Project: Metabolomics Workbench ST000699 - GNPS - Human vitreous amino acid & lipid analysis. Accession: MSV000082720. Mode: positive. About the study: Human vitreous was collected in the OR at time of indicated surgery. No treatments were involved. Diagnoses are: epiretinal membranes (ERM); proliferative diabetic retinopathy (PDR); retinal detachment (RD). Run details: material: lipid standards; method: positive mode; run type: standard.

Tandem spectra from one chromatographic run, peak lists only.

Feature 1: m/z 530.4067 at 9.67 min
#m/e	I(rel)
88.117	0.12
123.079	0.12
327.255	0.43
341.224	0.10
341.233	0.51
341.267	0.44
355.290	1.00
369.264	0.88
369.287	0.28
369.303	0.20

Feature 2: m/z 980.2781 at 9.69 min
#m/e	I(rel)
221.085	0.07
281.052	0.15
295.104	0.04
341.019	0.07
355.071	0.19
415.038	0.05
429.090	0.28
503.109	0.24
963.253	0.05
980.278	1.00

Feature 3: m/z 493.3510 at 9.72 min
#m/e	I(rel)
102.128	0.62
103.132	0.18
327.255	0.10
349.236	0.07
364.185	0.01
476.297	0.03
493.351	1.00

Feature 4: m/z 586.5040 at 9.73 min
#m/e	I(rel)
88.113	0.60
327.252	0.06
355.297	0.07
425.317	0.06
425.362	0.24
499.008	0.06
551.504	0.10
569.432	0.26
584.690	0.09
586.499	1.00

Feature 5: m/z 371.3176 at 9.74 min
#m/e	I(rel)
59.065	0.21
88.117	0.08
129.058	0.08
166.953	0.31
194.956	0.10
267.027	0.09
268.976	1.00
288.988	0.09
317.845	0.06
371.317	0.24

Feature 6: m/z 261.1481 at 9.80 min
#m/e	I(rel)
98.976	1.00
99.979	0.29
140.002	0.19
141.004	0.17
158.997	0.24
159.032	0.14
160.000	0.23
160.038	0.14
201.028	0.11
201.066	0.11

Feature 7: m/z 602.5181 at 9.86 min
#m/e	I(rel)
88.113	0.66
102.131	0.09
217.121	0.04
412.348	0.05
427.314	0.08
440.389	0.06
441.383	0.14
483.374	0.06
585.323	0.04
602.517	1.00

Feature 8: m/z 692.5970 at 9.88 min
#m/e	I(rel)
205.121	0.05
414.272	0.04
415.324	0.12
455.353	0.09
469.365	0.06
599.242	0.04
675.564	0.17
675.585	0.12
675.703	0.05
692.596	1.00

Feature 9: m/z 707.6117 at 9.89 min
#m/e	I(rel)
59.062	0.14
537.245	0.05
557.208	0.05
610.516	0.09
629.175	0.06
645.310	0.06
647.242	0.11
647.299	0.06
672.683	0.13
707.612	1.00

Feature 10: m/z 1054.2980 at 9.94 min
#m/e	I(rel)
221.084	0.07
281.052	0.11
341.018	0.04
355.070	0.26
415.037	0.04
429.089	0.18
503.108	0.17
577.127	0.05
1037.271	0.07
1054.294	1.00

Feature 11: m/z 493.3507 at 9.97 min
#m/e	I(rel)
60.086	0.05
102.128	0.62
103.132	0.25
127.108	0.02
246.800	0.02
327.255	0.07
349.231	0.08
364.176	0.01
414.961	0.02
493.351	1.00

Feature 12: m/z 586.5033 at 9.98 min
#m/e	I(rel)
88.112	1.00
313.270	0.04
327.263	0.06
383.344	0.06
397.302	0.06
413.260	0.06
425.363	0.23
551.866	0.10
569.427	0.24

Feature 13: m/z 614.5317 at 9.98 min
#m/e	I(rel)
88.112	0.64
281.014	0.21
425.364	0.18
563.357	0.57
579.364	0.21
579.527	0.28
579.550	0.36
597.394	0.34
597.430	0.14
614.529	1.00

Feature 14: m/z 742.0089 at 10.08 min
#m/e	I(rel)
576.846	0.01
577.852	0.26
659.930	0.12
739.625	0.01
742.008	1.00

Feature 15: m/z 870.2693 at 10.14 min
#m/e	I(rel)
564.798	0.06
565.807	0.59
566.812	0.04
581.834	0.02
597.862	0.02
612.894	0.03
613.887	0.30
614.890	0.02
614.924	0.02
870.267	1.00

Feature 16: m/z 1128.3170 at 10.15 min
#m/e	I(rel)
221.084	0.05
281.051	0.06
295.103	0.03
341.018	0.03
355.071	0.17
429.089	0.19
503.108	0.08
577.125	0.03
1111.289	0.07
1128.312	1.00

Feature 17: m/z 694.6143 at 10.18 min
#m/e	I(rel)
457.367	0.03
579.534	1.00
677.589	0.07
694.613	0.23

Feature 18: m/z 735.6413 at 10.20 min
#m/e	I(rel)
59.063	0.11
357.973	0.03
610.289	0.03
628.269	0.02
675.291	0.02
675.528	0.03
700.407	0.02
718.747	0.06
733.274	0.02
735.637	1.00

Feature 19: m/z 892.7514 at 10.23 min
#m/e	I(rel)
323.097	0.17
575.379	0.27
591.371	0.10
593.386	0.11
815.620	0.14
827.658	0.68
845.673	0.57
857.707	1.00
875.723	0.42
892.746	0.82

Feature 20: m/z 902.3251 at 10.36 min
#m/e	I(rel)
596.858	0.04
597.864	0.61
598.867	0.05
612.886	0.02
613.893	0.32
614.895	0.02
902.325	1.00

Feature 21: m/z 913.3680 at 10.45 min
#m/e	I(rel)
607.852	0.09
608.859	0.90
609.865	1.00
610.871	0.87
611.877	0.56
612.884	0.37
613.889	0.16
614.896	0.02

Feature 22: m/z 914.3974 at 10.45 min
#m/e	I(rel)
608.858	0.11
609.865	0.94
610.872	1.00
611.878	0.82
612.885	0.52
613.890	0.23
614.896	0.03
911.387	0.03

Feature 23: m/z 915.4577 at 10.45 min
#m/e	I(rel)
609.867	0.19
610.871	0.97
611.878	1.00
612.884	0.80
613.891	0.42
614.895	0.06
912.385	0.05

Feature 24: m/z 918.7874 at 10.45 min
#m/e	I(rel)
611.904	0.04
612.885	0.22
613.889	1.00
614.898	0.25

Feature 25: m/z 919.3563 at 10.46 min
#m/e	I(rel)
612.887	0.14
613.889	0.82
614.893	0.97
615.902	0.19
916.392	0.04
919.350	1.00

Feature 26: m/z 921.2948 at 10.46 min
#m/e	I(rel)
611.877	0.01
612.886	0.01
613.889	0.05
614.894	0.13
615.898	0.20
616.901	0.16
617.903	0.01
632.853	0.01
633.859	0.01
921.299	1.00

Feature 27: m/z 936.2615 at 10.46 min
#m/e	I(rel)
611.888	0.03
613.896	0.03
613.909	0.03
614.894	0.11
615.897	0.06
615.913	0.02
616.903	0.11
633.856	0.03
921.292	0.39
936.260	1.00

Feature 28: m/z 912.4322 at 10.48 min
#m/e	I(rel)
606.848	0.08
607.854	0.87
608.860	1.00
609.867	0.92
610.873	0.67
611.879	0.49
612.885	0.29
613.891	0.12
909.384	0.03

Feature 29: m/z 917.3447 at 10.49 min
#m/e	I(rel)
610.901	0.04
611.880	0.26
612.885	1.00
613.891	0.77
614.898	0.18
914.392	0.04
917.342	0.93

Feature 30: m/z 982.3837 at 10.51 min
#m/e	I(rel)
88.114	0.14
431.099	0.02
503.102	0.02
613.884	0.02
922.286	0.06
922.324	0.02
923.308	0.43
924.313	0.32
964.747	0.02
982.391	1.00

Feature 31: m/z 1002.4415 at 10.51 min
#m/e	I(rel)
102.129	0.24
103.086	0.01
103.131	0.01
613.891	0.01
917.253	0.01
920.290	0.25
1002.443	1.00

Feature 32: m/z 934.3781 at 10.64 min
#m/e	I(rel)
612.888	0.02
613.891	0.19
614.894	0.02
628.914	0.04
629.919	0.41
630.924	0.04
934.379	1.00

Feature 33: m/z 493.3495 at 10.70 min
#m/e	I(rel)
60.083	0.03
102.128	0.90
103.132	0.23
327.252	0.08
349.231	0.06
388.030	0.02
493.348	1.00

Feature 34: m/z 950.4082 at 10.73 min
#m/e	I(rel)
612.885	0.02
613.891	0.24
614.895	0.02
644.941	0.04
645.947	0.48
646.950	0.04
950.406	1.00

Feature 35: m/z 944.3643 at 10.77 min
#m/e	I(rel)
607.859	0.19
608.861	0.15
609.868	0.10
640.899	0.12
640.924	0.13
641.928	0.15
642.914	0.22
858.707	0.08
884.031	0.18
944.367	1.00

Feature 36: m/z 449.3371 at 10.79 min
#m/e	I(rel)
59.063	0.83
102.129	0.05
257.973	0.02
262.984	0.12
328.002	0.02
328.897	0.02
367.250	0.18
388.969	0.02
449.342	1.00

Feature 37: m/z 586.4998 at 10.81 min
#m/e	I(rel)
85.107	0.02
88.114	0.59
397.307	0.02
413.269	0.09
425.358	0.22
482.241	0.04
525.386	0.03
551.502	0.06
569.441	0.07
586.507	1.00

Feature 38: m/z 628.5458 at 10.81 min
#m/e	I(rel)
102.128	0.19
327.267	0.12
355.270	0.20
355.289	0.30
383.323	0.19
411.350	0.35
439.378	0.52
467.409	0.85
569.335	0.11
628.547	1.00

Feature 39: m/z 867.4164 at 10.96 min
#m/e	I(rel)
579.533	1.00
580.539	0.14

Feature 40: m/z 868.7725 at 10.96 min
#m/e	I(rel)
579.535	0.42
580.538	1.00
581.540	1.00

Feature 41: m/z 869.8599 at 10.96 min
#m/e	I(rel)
579.533	0.13
580.538	0.56
581.541	1.00
582.544	0.79

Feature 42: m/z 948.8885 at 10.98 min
#m/e	I(rel)
100.112	0.08
579.528	0.09
580.535	0.16
635.484	0.02
636.481	0.01
888.744	0.04
945.780	0.01
948.893	1.00

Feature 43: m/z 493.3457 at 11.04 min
#m/e	I(rel)
60.084	0.02
102.129	1.00
103.132	0.27
327.252	0.08
349.236	0.06
493.349	0.99

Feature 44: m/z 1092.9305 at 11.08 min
#m/e	I(rel)
523.279	0.04
757.545	0.08
775.550	0.05
943.802	0.07
997.795	0.56
1027.840	1.00
1039.839	0.04
1057.887	0.54
1075.890	0.08
1092.922	0.90

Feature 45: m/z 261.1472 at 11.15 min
#m/e	I(rel)
98.975	1.00
99.979	0.33
140.003	0.31
141.006	0.20
142.032	0.19
158.996	0.30
159.998	0.28
160.039	0.26
177.006	0.16
201.072	0.17

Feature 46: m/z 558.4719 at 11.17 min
#m/e	I(rel)
60.070	0.07
88.113	1.00
355.284	0.22
369.271	0.33
369.295	0.14
383.314	0.15
397.299	0.10
397.331	0.23
541.384	0.09
558.469	0.68

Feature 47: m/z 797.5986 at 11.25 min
#m/e	I(rel)
309.209	0.06
368.250	0.09
369.236	0.11
369.352	1.00
387.241	0.07
527.220	0.06
737.454	0.05
737.573	0.71
755.587	0.19
797.605	0.57

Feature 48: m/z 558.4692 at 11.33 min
#m/e	I(rel)
59.063	0.13
88.113	1.00
355.288	0.41
369.300	0.23
383.327	0.11
397.288	0.33
397.337	0.19
444.974	0.17
541.413	0.13
558.468	0.84

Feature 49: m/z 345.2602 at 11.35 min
#m/e	I(rel)
104.992	0.18
138.970	0.08
180.980	0.16
181.015	0.30
199.026	0.18
201.153	0.07
262.983	1.00
284.930	0.13
327.251	0.38
328.084	0.48

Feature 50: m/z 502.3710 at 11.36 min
#m/e	I(rel)
88.113	0.11
127.113	0.09
313.241	0.12
327.255	0.71
341.235	1.00
355.285	0.17
467.414	0.19
467.437	0.11
485.325	0.12
502.373	0.93

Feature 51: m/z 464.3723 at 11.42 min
#m/e	I(rel)
74.098	0.83
88.114	0.10
149.020	0.13
343.019	0.19
422.974	0.13
429.098	0.17
431.085	0.20
447.116	0.30
447.376	0.13
464.369	1.00

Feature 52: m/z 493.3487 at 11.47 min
#m/e	I(rel)
60.083	0.02
102.128	0.89
103.131	0.24
327.252	0.06
349.234	0.06
493.348	1.00

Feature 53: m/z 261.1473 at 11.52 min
#m/e	I(rel)
98.976	1.00
99.979	0.26
140.002	0.17
141.004	0.19
158.996	0.34
159.031	0.15
160.000	0.29
160.037	0.24
200.025	0.11
201.020	0.10

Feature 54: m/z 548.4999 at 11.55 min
#m/e	I(rel)
107.049	0.24
149.059	0.48
167.071	0.20
419.353	1.00
468.391	0.24
475.414	0.96
489.252	0.27
531.406	0.44
531.475	0.18
548.499	0.75

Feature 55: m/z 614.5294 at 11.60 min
#m/e	I(rel)
88.113	0.51
281.014	0.26
295.030	0.09
341.305	0.10
453.390	0.09
563.345	0.26
579.372	0.36
579.532	0.37
597.380	0.16
614.532	1.00

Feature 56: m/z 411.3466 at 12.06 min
#m/e	I(rel)
88.113	0.25
149.022	0.13
150.026	0.15
151.028	0.16
263.053	0.14
308.996	0.18
329.010	0.14
329.242	0.17
394.294	0.20
411.348	1.00

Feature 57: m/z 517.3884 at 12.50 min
#m/e	I(rel)
57.072	0.04
127.111	0.08
128.115	0.03
155.143	0.03
156.146	0.02
327.252	0.31
328.256	0.51
355.284	0.45
356.287	1.00

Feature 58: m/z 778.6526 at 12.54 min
#m/e	I(rel)
221.047	0.11
237.043	0.08
461.294	0.04
473.329	0.15
491.341	0.18
725.614	0.08
731.585	0.06
743.621	1.00
761.633	0.25
778.659	0.85

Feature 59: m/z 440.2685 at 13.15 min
#m/e	I(rel)
88.111	0.19
99.010	0.17
180.979	0.54
198.990	0.38
259.940	0.37
319.896	0.26
338.965	0.26
379.969	0.24
423.242	0.42
440.273	1.00

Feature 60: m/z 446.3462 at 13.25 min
#m/e	I(rel)
102.128	0.09
229.180	0.12
257.173	0.28
257.210	0.14
285.169	0.40
285.203	0.11
327.253	0.48
341.232	0.19
405.312	0.12
411.345	1.00

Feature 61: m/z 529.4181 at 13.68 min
#m/e	I(rel)
59.062	0.47
102.129	0.05
139.123	0.27
322.951	0.03
368.249	0.02
413.263	0.07
424.981	0.02
469.174	0.03
469.200	0.09
529.421	1.00

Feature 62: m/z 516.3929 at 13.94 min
#m/e	I(rel)
57.073	0.03
127.112	0.09
155.143	0.04
327.253	0.58
355.284	1.00

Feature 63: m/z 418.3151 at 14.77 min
#m/e	I(rel)
155.142	0.06
201.148	0.06
229.143	0.09
229.179	0.37
257.174	0.11
257.211	0.07
316.901	0.02
383.316	1.00
401.330	0.06
418.316	0.12

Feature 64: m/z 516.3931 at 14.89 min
#m/e	I(rel)
57.073	0.03
127.112	0.07
155.143	0.04
327.253	0.59
355.285	1.00

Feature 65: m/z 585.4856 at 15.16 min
#m/e	I(rel)
59.063	0.32
195.187	0.02
413.262	0.08
508.334	0.06
525.079	0.02
525.167	0.03
525.361	0.04
568.393	0.03
568.429	0.02
585.482	1.00

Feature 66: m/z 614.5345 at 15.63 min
#m/e	I(rel)
88.113	0.45
281.014	0.13
313.273	0.05
425.365	0.05
453.390	0.06
563.344	0.15
579.373	0.17
579.538	0.23
597.381	0.12
614.533	1.00

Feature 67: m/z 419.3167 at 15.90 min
#m/e	I(rel)
71.088	0.10
149.023	0.47
229.179	0.17
230.182	0.20
256.997	0.08
298.951	0.19
358.952	0.18
384.318	1.00
402.334	0.09
419.319	0.70

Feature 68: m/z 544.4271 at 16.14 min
#m/e	I(rel)
127.111	0.04
155.142	0.06
327.252	0.08
355.284	1.00
383.315	0.67

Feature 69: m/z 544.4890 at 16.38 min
#m/e	I(rel)
127.112	0.04
155.143	0.06
327.253	0.08
355.284	1.00
383.316	0.65

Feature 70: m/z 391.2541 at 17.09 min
#m/e	I(rel)
57.072	0.02
71.087	0.03
113.133	0.02
149.024	1.00
167.034	0.12
279.160	0.06

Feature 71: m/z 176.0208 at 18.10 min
#m/e	I(rel)
54.989	0.05
56.967	0.07
97.065	0.07
98.976	1.00
116.987	0.07
129.100	0.06
129.110	0.07
140.002	0.12
157.973	0.12
158.012	0.20

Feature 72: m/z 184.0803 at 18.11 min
#m/e	I(rel)
82.999	0.89
101.008	1.00
119.018	0.20
124.024	0.43
142.034	0.16
143.016	0.16
143.055	0.29
161.067	0.15
165.977	0.08
184.077	0.12

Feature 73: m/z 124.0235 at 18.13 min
#m/e	I(rel)
64.928	0.39
64.937	0.28
81.055	0.30
83.000	0.33
83.006	1.00
101.007	0.52
105.950	0.34
105.956	0.22
109.053	0.28
109.070	0.49

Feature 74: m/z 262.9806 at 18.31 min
#m/e	I(rel)
82.997	0.18
101.010	0.53
104.994	0.58
143.018	0.47
143.054	0.27
161.031	0.26
203.039	0.17
203.074	0.22
203.112	0.15
262.982	1.00

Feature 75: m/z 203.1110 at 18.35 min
#m/e	I(rel)
83.000	0.57
101.008	1.00
102.968	0.29
119.016	0.23
125.069	0.26
143.017	0.31
143.054	0.42
155.079	0.24
161.065	0.21
167.080	0.37

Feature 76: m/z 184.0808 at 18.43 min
#m/e	I(rel)
82.999	0.79
101.009	1.00
111.005	0.05
119.020	0.15
124.025	0.45
142.035	0.14
143.021	0.14
143.054	0.28
161.064	0.14
184.078	0.07

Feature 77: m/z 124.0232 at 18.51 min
#m/e	I(rel)
64.017	0.12
64.928	0.33
64.939	0.15
80.048	0.10
81.055	0.40
82.999	1.00
101.008	0.70
105.955	0.35
107.069	0.26
124.026	0.48
